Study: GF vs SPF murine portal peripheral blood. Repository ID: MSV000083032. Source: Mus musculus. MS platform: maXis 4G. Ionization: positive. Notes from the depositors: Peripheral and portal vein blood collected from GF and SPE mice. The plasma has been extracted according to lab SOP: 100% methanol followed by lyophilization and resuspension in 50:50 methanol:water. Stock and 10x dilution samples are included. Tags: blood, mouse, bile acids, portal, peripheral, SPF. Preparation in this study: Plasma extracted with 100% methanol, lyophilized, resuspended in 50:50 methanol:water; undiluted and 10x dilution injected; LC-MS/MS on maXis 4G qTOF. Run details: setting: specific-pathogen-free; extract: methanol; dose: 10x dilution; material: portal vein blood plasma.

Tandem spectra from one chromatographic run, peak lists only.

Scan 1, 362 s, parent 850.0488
data <- data.frame(Mz = c(125.9911, 153.9832, 165.9522, 175.0271, 227.0014, 232.9856, 235.9799, 246.9256, 301.3037, 317.9406, 319.9307, 336.7544, 339.9409, 391.9700, 434.4082, 488.8829, 492.1373, 501.8102, 516.3454, 542.6017, 555.7029, 563.9613, 569.7029, 627.2624, 647.0108, 656.9764, 664.8012, 675.9772, 724.1792, 733.3264, 783.9707, 796.3489, 808.0051, 809.0070, 810.0174, 850.0461),
  RelativeIntensity = c(46, 44, 48, 50, 66, 54, 42, 50, 51, 82, 61, 59, 44, 58, 54, 59, 54, 42, 48, 57, 54, 101, 57, 58, 43, 48, 52, 66, 51, 44, 44, 46, 1000, 190, 83, 256))

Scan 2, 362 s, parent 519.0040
data <- data.frame(Mz = c(142.0817, 228.9713, 239.0813, 240.9768, 248.9178, 313.0384, 315.0339, 329.0383, 350.8673, 367.1194, 371.0892, 374.1619, 398.1716, 408.8900, 415.4793, 415.9922, 428.9795, 435.0493, 437.0326, 442.4891, 449.2899, 451.4849, 452.4861, 462.2629, 463.4150, 469.9357, 473.8092, 480.5012, 481.2821, 487.1391, 498.4919, 498.9945, 507.4386, 507.4960, 508.0031, 509.9964),
  RelativeIntensity = c(122, 188, 128, 110, 101, 104, 104, 104, 110, 104, 119, 107, 128, 107, 142, 165, 200, 110, 212, 238, 110, 177, 116, 104, 130, 104, 119, 119, 177, 107, 557, 203, 125, 1000, 104, 229))

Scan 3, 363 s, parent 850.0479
data <- data.frame(Mz = c(121.0638, 131.9306, 164.9604, 193.9377, 209.9269, 210.9611, 232.9223, 234.9770, 289.9471, 306.7992, 317.8701, 317.9572, 319.9314, 320.9203, 328.9741, 334.9889, 338.9313, 357.9294, 411.9235, 441.8016, 478.8705, 483.3864, 562.9068, 583.9894, 586.9794, 614.1281, 633.2418, 636.1713, 638.3666, 669.2896, 675.9897, 694.8246, 700.8391, 807.8990, 808.0043, 809.0031),
  RelativeIntensity = c(52, 45, 47, 45, 49, 59, 58, 41, 40, 53, 63, 49, 89, 63, 46, 56, 44, 49, 45, 45, 47, 49, 49, 66, 46, 45, 53, 44, 47, 49, 121, 59, 47, 49, 1000, 195))

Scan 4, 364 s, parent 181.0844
data <- data.frame(Mz = c(84.9631, 90.9493, 97.9676, 98.8992, 108.9590, 111.9693, 114.9498, 123.0437, 123.0834, 124.9893, 125.0383, 125.0960, 131.9741, 133.0318, 135.9693, 139.9234, 139.9741, 140.9535, 141.0912, 141.9586, 146.9776, 150.9358, 151.9709, 155.0282, 158.0847, 158.9696, 159.0682, 159.9479, 159.9703, 160.9789, 161.9296, 162.9917, 163.0730, 163.1490, 171.0102, 181.0863),
  RelativeIntensity = c(99, 123, 695, 158, 163, 291, 177, 143, 187, 118, 217, 158, 118, 187, 138, 335, 182, 438, 148, 1000, 192, 123, 138, 153, 197, 163, 202, 241, 788, 163, 182, 138, 123, 89, 158, 857))

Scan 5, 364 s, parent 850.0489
data <- data.frame(Mz = c(154.8634, 164.9636, 216.9482, 227.9270, 245.9348, 320.9175, 324.9961, 326.8879, 336.0339, 337.0655, 342.9411, 391.9345, 396.9998, 403.3758, 407.8963, 450.9883, 461.3275, 461.7147, 543.9634, 556.1530, 580.0959, 580.8753, 611.1993, 636.2677, 649.2876, 664.9798, 676.8719, 697.0066, 700.6810, 721.8044, 743.9458, 808.0005, 808.7504, 808.9944, 810.0164, 850.0593),
  RelativeIntensity = c(35, 45, 33, 81, 83, 71, 40, 40, 38, 32, 33, 42, 38, 34, 32, 34, 36, 37, 93, 32, 38, 34, 35, 33, 34, 38, 34, 33, 32, 47, 34, 1000, 38, 121, 51, 110))

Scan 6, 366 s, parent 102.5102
data <- data.frame(Mz = c(79.0196, 84.9580, 88.0236, 88.0510, 89.0245, 92.0007, 97.0293),
  RelativeIntensity = c(665, 40, 1000, 41, 35, 31, 808))

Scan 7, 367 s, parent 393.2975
data <- data.frame(Mz = c(148.0659, 152.0711, 179.0009, 195.9842, 202.0075, 232.9308, 235.1319, 247.0848, 258.9767, 259.0215, 272.9795, 275.0805, 288.1368, 290.9444, 297.1594, 300.9406, 302.0281, 302.9552, 303.1159, 303.8847, 312.1583, 316.9835, 320.6562, 321.9926, 327.0142, 333.0736, 345.9278, 347.1921, 350.9220, 354.9052, 361.0699, 368.9467, 381.0190, 388.2560, 389.9336, 393.2953),
  RelativeIntensity = c(97, 86, 105, 108, 76, 154, 86, 84, 97, 149, 124, 78, 187, 97, 108, 103, 105, 111, 89, 95, 108, 100, 100, 97, 92, 89, 135, 97, 97, 119, 89, 124, 92, 84, 89, 1000))

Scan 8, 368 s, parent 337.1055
data <- data.frame(Mz = c(115.9550, 121.1066, 131.0006, 131.9100, 139.0089, 142.9789, 160.9973, 166.9772, 173.9767, 178.9883, 184.9536, 184.9875, 194.0098, 195.1377, 208.9320, 209.9946, 213.8893, 232.9642, 233.0460, 247.0462, 253.8609, 255.8699, 263.0092, 269.0396, 270.9879, 274.0827, 274.9327, 275.9572, 291.1766, 292.9599, 295.8317, 316.8396, 319.1732, 335.1700, 335.2162, 337.1068),
  RelativeIntensity = c(156, 242, 294, 152, 175, 137, 114, 128, 228, 175, 213, 118, 228, 204, 123, 156, 156, 156, 175, 194, 161, 133, 123, 161, 228, 232, 190, 109, 237, 166, 147, 156, 194, 137, 137, 1000))

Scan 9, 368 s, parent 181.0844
data <- data.frame(Mz = c(84.9621, 89.9455, 96.9715, 97.9704, 98.8971, 98.9379, 107.0657, 120.9673, 123.0443, 123.0799, 124.0838, 125.9653, 127.0072, 129.9796, 132.9553, 134.9315, 134.9441, 137.0970, 139.9245, 139.9658, 140.0106, 141.9243, 141.9587, 155.9769, 157.9311, 157.9731, 158.9746, 159.9356, 159.9696, 163.9920, 164.9863, 165.0951, 169.9750, 176.1228, 177.0031, 181.0821),
  RelativeIntensity = c(139, 156, 160, 424, 88, 126, 113, 130, 92, 273, 156, 147, 156, 134, 311, 113, 164, 177, 370, 177, 122, 382, 382, 147, 219, 122, 156, 126, 1000, 151, 286, 189, 168, 214, 139, 941))

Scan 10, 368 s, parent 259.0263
data <- data.frame(Mz = c(82.9464, 98.9766, 100.0359, 111.1168, 118.0949, 119.0925, 130.9987, 132.0034, 139.0061, 149.0163, 167.0171, 167.0609, 168.0416, 178.8966, 184.9454, 184.9920, 186.9888, 187.0287, 187.0729, 202.1135, 202.9993, 209.0871, 210.2672, 211.1136, 216.9125, 216.9658, 220.8824, 223.0463, 224.0576, 231.1010, 237.0302, 241.0623, 242.9669, 257.2397, 259.0299),
  RelativeIntensity = c(211, 118, 88, 186, 181, 221, 377, 177, 230, 74, 93, 93, 221, 137, 196, 348, 196, 186, 123, 103, 162, 206, 54, 206, 191, 157, 162, 1000, 377, 196, 147, 147, 201, 177, 230))

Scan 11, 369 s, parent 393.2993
data <- data.frame(Mz = c(132.9867, 143.0857, 149.0132, 150.9351, 153.0063, 163.9988, 165.9029, 168.9605, 180.0676, 187.9496, 193.0533, 195.0668, 205.0846, 205.1189, 213.1719, 213.8525, 221.9418, 245.0662, 274.1928, 283.0151, 284.9264, 308.9526, 312.9741, 319.8665, 322.0929, 324.8697, 324.9258, 329.0299, 333.1477, 335.1652, 336.1774, 337.9943, 342.3959, 370.0528, 381.1912, 393.2962),
  RelativeIntensity = c(118, 67, 125, 57, 121, 111, 101, 104, 88, 125, 94, 115, 64, 121, 135, 71, 141, 101, 91, 128, 40, 98, 94, 101, 81, 98, 125, 108, 226, 74, 74, 125, 128, 165, 145, 1000))

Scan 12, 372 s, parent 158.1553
data <- data.frame(Mz = c(97.9344, 99.0475, 102.0930, 102.9698, 113.0578, 116.1199, 128.9498, 135.9461, 135.9678, 139.9238, 141.0575, 142.9837, 143.0129, 146.0772, 146.9589, 151.9796, 158.1546),
  RelativeIntensity = c(11, 13, 156, 8, 13, 10, 17, 13, 9, 11, 11, 17, 18, 6, 9, 8, 1000))

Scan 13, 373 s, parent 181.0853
data <- data.frame(Mz = c(82.9827, 85.0264, 95.9729, 113.9655, 123.0423, 123.0815, 123.1205, 134.9297, 137.1026, 138.8788, 139.9263, 140.0417, 140.9489, 141.9204, 141.9600, 144.9863, 145.1045, 148.0759, 152.9456, 155.9733, 157.0228, 157.9370, 157.9750, 159.9313, 159.9704, 160.0544, 163.1464, 175.9478, 177.0102, 181.0832),
  RelativeIntensity = c(138, 164, 118, 141, 229, 79, 121, 85, 72, 125, 341, 52, 111, 144, 1000, 108, 115, 105, 52, 69, 121, 341, 111, 121, 236, 131, 98, 75, 49, 610))

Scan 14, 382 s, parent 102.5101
data <- data.frame(Mz = c(79.0193, 81.0143, 87.9780, 88.0252, 91.0034, 97.0290, 97.0959, 101.0053),
  RelativeIntensity = c(315, 32, 51, 1000, 29, 332, 28, 36))

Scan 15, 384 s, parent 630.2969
data <- data.frame(Mz = c(109.0667, 131.0051, 140.0679, 171.0376, 173.0829, 177.1156, 183.0672, 206.9654, 230.8947, 246.0128, 264.0260, 276.8876, 281.0783, 305.1863, 330.9767, 353.9523, 388.2567, 395.1008, 422.9871, 450.0777, 457.4886, 458.8974, 483.2482, 493.0920, 501.1950, 502.2415, 503.2346, 517.5347, 520.2408, 538.2501, 539.2523, 539.9646, 540.2305, 547.2125, 556.2599, 559.2740),
  RelativeIntensity = c(96, 77, 81, 71, 83, 73, 104, 100, 75, 173, 83, 88, 81, 67, 83, 75, 73, 94, 67, 85, 100, 79, 73, 73, 73, 358, 96, 69, 250, 1000, 350, 75, 69, 75, 258, 69))

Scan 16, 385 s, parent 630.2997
data <- data.frame(Mz = c(102.0702, 124.0833, 167.0244, 168.1113, 185.0071, 198.8212, 267.9717, 280.9400, 332.0740, 350.8719, 353.1064, 359.0128, 377.2127, 382.3619, 383.0897, 396.9167, 424.9627, 435.2128, 453.4160, 476.6819, 480.0762, 502.2349, 503.2313, 509.5180, 519.0760, 520.2463, 538.2554, 539.2526, 543.9996, 556.2595, 558.0962, 576.9943, 578.3730, 587.9788, 605.2403, 605.3544),
  RelativeIntensity = c(155, 162, 122, 132, 118, 135, 125, 128, 132, 169, 122, 125, 142, 122, 115, 115, 118, 135, 115, 125, 135, 487, 118, 125, 132, 145, 1000, 135, 122, 284, 122, 118, 122, 152, 149, 122))

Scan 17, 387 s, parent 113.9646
data <- data.frame(Mz = c(81.9963, 84.0159, 90.9529, 91.0027, 92.0018, 93.0229, 95.0123, 97.0615, 100.0076, 100.9478, 101.0057, 108.9579, 113.9629),
  RelativeIntensity = c(240, 81, 51, 1000, 198, 77, 67, 67, 299, 118, 255, 79, 365))

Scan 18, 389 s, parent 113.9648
data <- data.frame(Mz = c(81.9969, 86.9952, 87.9945, 90.9481, 91.0020, 92.0023, 92.9990, 100.0068, 100.9455, 101.0055, 101.9445, 103.9540, 104.0083, 113.9641),
  RelativeIntensity = c(109, 123, 117, 364, 742, 114, 129, 238, 100, 437, 138, 79, 267, 1000))

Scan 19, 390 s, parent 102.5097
data <- data.frame(Mz = c(79.0197, 87.0441, 88.0244, 89.0281, 91.0040, 92.0014, 97.0295, 98.0096),
  RelativeIntensity = c(440, 24, 1000, 44, 91, 31, 304, 34))

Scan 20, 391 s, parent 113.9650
data <- data.frame(Mz = c(81.9952, 82.9968, 83.0060, 83.0614, 90.9494, 91.0043, 92.0026, 95.0156, 95.9764, 97.9706, 100.0089, 100.9425, 101.0058, 105.9472, 109.9374, 113.9659),
  RelativeIntensity = c(275, 75, 89, 92, 339, 508, 186, 114, 58, 144, 81, 108, 331, 114, 92, 1000))

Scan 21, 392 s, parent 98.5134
data <- data.frame(Mz = c(77.9999, 80.9344, 83.9976, 87.0048, 88.0020, 95.0138, 96.0099),
  RelativeIntensity = c(363, 221, 243, 894, 31, 151, 1000))

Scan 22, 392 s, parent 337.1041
data <- data.frame(Mz = c(137.9652, 139.0046, 139.1075, 143.9932, 150.0147, 158.0156, 167.0243, 168.9779, 172.0168, 173.0146, 179.1050, 180.9318, 183.1230, 186.1324, 186.9677, 217.9704, 232.9344, 269.0694, 276.9699, 277.1370, 286.9586, 293.8660, 301.8932, 312.9162, 326.9055, 335.2260),
  RelativeIntensity = c(691, 473, 636, 527, 673, 764, 473, 418, 855, 509, 345, 327, 655, 218, 418, 509, 509, 418, 418, 1000, 691, 400, 455, 273, 382, 455))

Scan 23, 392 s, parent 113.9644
data <- data.frame(Mz = c(81.9969, 82.9960, 90.9482, 91.0016, 91.9176, 92.0020, 100.0087, 101.0052, 109.0175, 111.0130, 113.9651),
  RelativeIntensity = c(111, 341, 448, 1000, 48, 604, 148, 104, 211, 93, 985))

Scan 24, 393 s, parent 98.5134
data <- data.frame(Mz = c(77.0017, 78.0002, 79.0020, 80.9731, 82.0007, 87.0046, 88.0031, 90.9489, 96.0106, 97.0086),
  RelativeIntensity = c(90, 81, 111, 35, 78, 1000, 92, 32, 871, 46))

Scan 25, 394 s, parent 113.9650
data <- data.frame(Mz = c(81.9972, 82.9944, 90.9514, 91.0030, 91.9477, 92.0021, 95.0179, 96.0116, 98.0082, 99.0077, 100.0076, 101.0079, 103.0138, 108.9577, 113.9647),
  RelativeIntensity = c(173, 88, 147, 330, 24, 335, 85, 88, 96, 94, 361, 221, 85, 44, 1000))

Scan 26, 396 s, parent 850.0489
data <- data.frame(Mz = c(129.0496, 175.9875, 228.9144, 228.9331, 232.9213, 247.9353, 250.9114, 263.2015, 278.3012, 278.9626, 319.9037, 364.9065, 365.3365, 447.0273, 456.0146, 486.1501, 491.8458, 501.9636, 549.7842, 563.9660, 576.3006, 583.9755, 584.4273, 589.9229, 605.4053, 619.4971, 622.0295, 637.9415, 675.5372, 675.9714, 731.0068, 788.2388, 808.0005, 809.0002, 810.0371, 850.0497),
  RelativeIntensity = c(36, 32, 58, 47, 58, 36, 36, 32, 33, 42, 33, 32, 38, 32, 40, 34, 34, 38, 36, 73, 42, 35, 64, 34, 36, 51, 48, 38, 39, 36, 33, 35, 1000, 184, 47, 176))

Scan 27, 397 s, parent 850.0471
data <- data.frame(Mz = c(125.0321, 136.9216, 227.9283, 228.7935, 228.9183, 233.9816, 236.9647, 247.9324, 267.9744, 279.0922, 319.9359, 337.9753, 339.9334, 349.0468, 360.9019, 373.7517, 385.0221, 411.9391, 464.2547, 493.0799, 507.9424, 563.9706, 570.3737, 577.9208, 594.0217, 606.9080, 675.9734, 723.9399, 728.4330, 744.8804, 756.2954, 770.0111, 807.9993, 809.0083, 809.9970, 829.2729),
  RelativeIntensity = c(50, 53, 155, 53, 55, 68, 68, 59, 50, 69, 77, 60, 53, 55, 56, 56, 52, 55, 75, 53, 58, 180, 59, 100, 52, 71, 125, 52, 71, 53, 74, 56, 1000, 108, 58, 60))

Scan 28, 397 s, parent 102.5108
data <- data.frame(Mz = c(79.0191, 85.0289, 88.0248, 89.0279, 97.0302, 100.0323),
  RelativeIntensity = c(320, 23, 1000, 20, 436, 23))

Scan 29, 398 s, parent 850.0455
data <- data.frame(Mz = c(151.9478, 164.9614, 175.9836, 198.0101, 199.0312, 228.9098, 247.9327, 267.9262, 276.9750, 295.2180, 297.9846, 321.1282, 359.9496, 370.1636, 389.0651, 399.9796, 449.9540, 466.3417, 479.9823, 506.5453, 522.0018, 563.9486, 567.8826, 569.9322, 575.1181, 592.9966, 611.6273, 617.0620, 675.9949, 729.8231, 788.9935, 807.9988, 808.9999, 809.9979, 848.2490, 850.0566),
  RelativeIntensity = c(79, 86, 90, 60, 79, 60, 133, 83, 60, 69, 90, 73, 64, 75, 62, 73, 64, 62, 69, 62, 64, 88, 69, 73, 62, 69, 68, 81, 111, 92, 84, 1000, 381, 120, 83, 411))

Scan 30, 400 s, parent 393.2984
data <- data.frame(Mz = c(86.0956, 115.0542, 122.9551, 123.0126, 154.9410, 163.0003, 163.0706, 180.9804, 184.9656, 193.0834, 205.0757, 210.9755, 211.0914, 219.0612, 223.8616, 232.9891, 249.0171, 259.8261, 261.0635, 264.0983, 275.0410, 281.1012, 298.8943, 304.9285, 309.9462, 318.9477, 347.0648, 350.1182, 351.0973, 359.8631, 360.0078, 366.8572, 373.2635, 381.1171, 391.2121, 393.3004),
  RelativeIntensity = c(61, 72, 82, 54, 59, 53, 53, 69, 53, 54, 66, 81, 53, 53, 66, 54, 58, 56, 74, 61, 53, 53, 59, 76, 54, 66, 64, 79, 58, 59, 61, 61, 53, 53, 56, 1000))
